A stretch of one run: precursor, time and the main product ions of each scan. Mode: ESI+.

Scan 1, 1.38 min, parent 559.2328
542.2082=100%
559.2311=25%
486.1472=15%
430.0793=5%
223.0524=4%
353.1877=4%
335.1747=4%
279.1135=3%
297.1263=3%

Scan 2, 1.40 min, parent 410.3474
410.3477=100%
393.3249=78%
239.1479=43%
133.0868=11%
89.0604=8%
149.0190=4%
132.1415=4%
177.1198=3%
375.2602=3%

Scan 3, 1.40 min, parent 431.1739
431.1776=100%
375.1166=6%
279.1219=5%
371.2313=5%
319.0488=5%
105.0286=4%
223.0521=4%
413.2538=4%
59.0700=4%
297.3004=2%
133.0617=2%
59.0617=2%
57.0705=2%
213.1644=2%
413.2883=2%
371.1674=2%
134.1257=2%
375.1328=1%
215.1431=1%

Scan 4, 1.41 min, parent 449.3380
449.3378=100%
59.0600=28%
432.1920=19%
389.1737=16%
432.1711=11%
431.3078=5%
396.2346=5%
393.0998=5%
336.1728=5%
88.1091=4%
369.3139=3%

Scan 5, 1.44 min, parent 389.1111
372.3260=100%
297.0788=88%
223.0616=87%
333.1017=80%
281.0558=65%
207.0276=49%
59.0633=45%
207.0469=21%
184.0742=20%
175.0155=19%
345.0387=18%
111.0905=18%
355.0799=9%
149.0419=6%
129.0530=6%
111.0598=5%
88.1248=5%

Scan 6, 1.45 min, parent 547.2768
530.3727=100%
547.2725=96%
404.2456=23%
403.2329=15%
292.2382=12%
59.0636=11%
184.0735=10%
248.2093=9%
119.0868=9%
413.1963=9%
427.1408=8%
177.1075=7%
247.2017=6%
291.2284=6%
89.0590=6%
210.1178=5%
486.3452=5%
209.1191=5%
121.0626=5%
336.2561=5%
85.1011=4%
165.0940=4%

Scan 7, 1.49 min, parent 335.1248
335.1245=100%
149.0250=3%
318.1980=2%
275.0755=2%
275.1691=2%
216.9526=2%
318.1733=2%
118.0766=1%
151.0929=1%
317.2419=1%
317.2797=1%
251.1435=1%

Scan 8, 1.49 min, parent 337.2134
59.0625=100%
337.2119=71%
279.0923=5%

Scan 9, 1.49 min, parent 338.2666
338.2635=100%
59.0625=33%
60.0825=9%
321.2593=6%
60.0628=4%
296.1654=3%
149.0238=3%
280.0983=3%
257.1625=2%
246.1892=2%
84.0794=2%
310.3079=2%
296.2031=2%
279.1508=2%
60.0699=2%
127.0864=2%
171.1163=2%
320.2557=1%
133.1007=1%
279.0930=1%
278.9609=1%
101.0564=1%

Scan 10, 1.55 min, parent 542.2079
542.2108=100%
486.1352=8%
215.1456=7%
215.1292=7%
223.0499=6%
486.1504=6%
335.1779=6%
297.1283=5%
283.2621=5%
524.3609=4%
296.1499=3%
271.2116=3%
507.3410=2%
482.2455=2%
128.1233=2%
241.0587=2%
227.0890=2%
159.0834=1%
525.1919=1%

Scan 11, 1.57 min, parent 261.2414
98.9737=100%
200.9463=55%
261.2437=47%
159.0259=46%
140.0001=43%
99.9806=40%
141.0368=37%
220.0608=34%
107.0737=30%
141.0025=25%
158.9992=24%
201.1424=22%
177.0697=20%
71.9551=20%
244.1807=12%
160.0355=10%
159.0052=10%
132.1039=9%
89.0556=7%
85.1006=7%
202.0934=5%
201.0294=5%

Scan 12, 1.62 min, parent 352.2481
352.2509=100%
74.0970=61%
293.1781=23%
335.2883=19%
335.2545=13%
335.2731=8%
334.2942=8%
123.1130=6%
307.1989=5%
176.0678=4%
274.9402=3%
135.1184=3%
88.1121=3%
317.2103=3%

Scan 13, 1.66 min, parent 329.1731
329.1745=100%
98.9828=16%
174.9919=9%
312.3024=9%
176.9913=7%
209.0891=6%
252.9950=6%
88.1140=6%
217.0385=5%
312.2863=4%
59.0617=4%
270.1375=4%
312.2552=3%
312.3201=3%
311.3058=3%
80.9747=2%
217.0618=2%
121.1053=2%
208.8747=2%
199.1204=2%
152.1508=2%
294.1528=2%

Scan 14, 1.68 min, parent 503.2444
503.2463=100%
382.2774=59%
122.0701=43%
105.0706=13%
119.0838=13%
486.3524=12%
249.1195=9%
323.2249=7%
360.2126=6%
126.0400=6%
59.0622=5%
81.0471=4%
443.2318=4%
225.1235=3%
59.0697=3%
88.1141=3%
265.1672=3%
501.7327=3%
381.0726=2%

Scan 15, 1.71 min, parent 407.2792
149.0227=100%
407.2734=60%
167.0361=18%
279.1577=15%
239.1482=12%
71.0865=6%
129.1283=6%
282.0439=4%
389.2691=4%
347.1860=4%
69.0711=3%
129.1059=3%
261.1432=3%

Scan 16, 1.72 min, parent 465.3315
465.3328=100%
59.0625=23%
315.1476=4%
235.1557=3%
405.2135=3%
331.1522=3%
301.1443=2%
237.1567=1%
421.0103=1%
405.1674=1%
235.1401=1%
186.9949=1%

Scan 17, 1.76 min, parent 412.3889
412.3906=100%
59.0630=40%
293.1854=11%
352.2164=8%
100.1129=5%
354.3336=3%
88.1093=3%
184.0623=1%

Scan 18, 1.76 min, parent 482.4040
482.4048=100%
465.3817=60%
341.2824=15%
273.2438=11%
464.3163=11%
331.2928=8%
340.2916=8%
422.2623=7%
283.1771=7%
341.2613=6%
185.1891=6%
339.2949=4%
465.2277=4%
71.0855=4%
313.1332=3%
237.1623=3%
175.1278=3%
133.0864=3%
85.1019=2%
235.1403=2%
441.3492=2%
424.2839=2%

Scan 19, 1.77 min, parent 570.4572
570.4565=100%
553.4446=13%
371.2348=10%
273.2519=5%
133.0808=4%
229.2142=3%
89.0617=3%
553.4141=3%
177.1048=2%
133.0930=1%
131.0727=1%

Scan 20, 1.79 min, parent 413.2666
413.2670=100%
293.1776=23%
59.0639=20%
133.0652=17%
353.2022=13%
352.3281=10%
279.1230=9%
153.1405=3%
129.0474=3%
329.1649=2%
69.0332=1%

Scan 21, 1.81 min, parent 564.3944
564.3917=100%
547.2702=13%
413.1913=11%
547.3609=6%
279.1239=5%
286.3118=4%
119.0844=4%
133.0643=3%
504.1986=2%
129.0560=1%
506.2766=1%
257.1014=1%
286.1639=1%
275.1122=1%
157.1052=1%
331.1486=1%
286.2725=1%
562.5641=1%

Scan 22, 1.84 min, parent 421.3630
421.3644=100%
59.0624=22%
361.1379=8%
231.0076=7%
143.1128=6%
404.2958=6%
361.1820=5%
109.0705=3%
102.1287=3%
404.3242=3%

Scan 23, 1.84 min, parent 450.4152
450.4115=100%
88.1120=74%
433.1640=33%
433.2142=17%
283.1445=14%
433.2468=12%
127.1059=11%
307.1152=10%
59.0614=10%
363.3069=9%
132.1426=5%
433.1476=5%
301.1758=4%
89.0600=3%
433.2645=2%
390.2932=2%

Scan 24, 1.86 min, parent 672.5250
672.5246=100%
655.2977=16%
655.4631=4%
184.0742=3%
473.2652=3%
599.2516=2%
532.3339=2%
463.3569=2%
229.2138=2%
655.4879=2%
317.2748=2%
336.3262=1%
655.5058=1%
177.1105=1%
654.3849=1%
393.3063=1%
175.0898=1%
394.2866=1%
612.3264=1%
531.3646=1%
185.1867=1%
394.3272=1%

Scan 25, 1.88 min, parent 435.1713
435.1718=100%
229.0027=33%
375.1837=27%
183.0375=19%
165.0287=16%
379.1105=9%
394.1465=8%
373.0155=8%
184.0715=7%
416.9355=6%
117.0093=5%
147.0172=5%
387.1585=4%
377.1458=4%
315.1816=4%
125.0016=4%
59.0613=3%
127.0877=2%
417.2525=2%
383.3258=2%
256.9601=2%
213.0466=2%

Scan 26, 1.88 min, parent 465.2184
235.1480=100%
465.2230=55%
331.1462=51%
237.1639=29%
59.0620=29%
220.1211=24%
313.1371=17%
119.0851=15%
197.0732=13%
223.1497=8%
301.1339=7%
281.0998=6%
225.0665=5%
448.2711=5%
281.1136=5%
131.0855=4%
222.1423=4%

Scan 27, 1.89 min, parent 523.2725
523.2708=100%
59.0623=11%
184.0713=6%
505.3517=4%
185.0781=2%
340.3112=2%
521.5772=1%
235.1460=1%
331.1475=1%
443.3094=1%
394.3329=1%
104.1080=1%
340.2930=1%

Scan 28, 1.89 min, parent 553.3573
553.3568=100%
432.2927=21%
122.0714=13%
88.1127=4%
551.5878=3%
495.2398=2%
89.1154=1%
430.2657=1%
238.1682=1%
126.0365=1%
89.1207=1%
536.4188=1%

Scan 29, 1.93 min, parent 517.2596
517.2618=100%
119.0833=36%
458.3078=21%
396.2864=17%
457.3082=16%
122.0706=15%
397.1479=12%
334.3066=9%
500.2972=8%
59.0652=7%
458.2654=3%
263.1352=2%

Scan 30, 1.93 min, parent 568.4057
510.3561=100%
184.0727=13%
492.3492=6%

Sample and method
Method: positive mode QTOF lipidomics
Run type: pooled QC
Data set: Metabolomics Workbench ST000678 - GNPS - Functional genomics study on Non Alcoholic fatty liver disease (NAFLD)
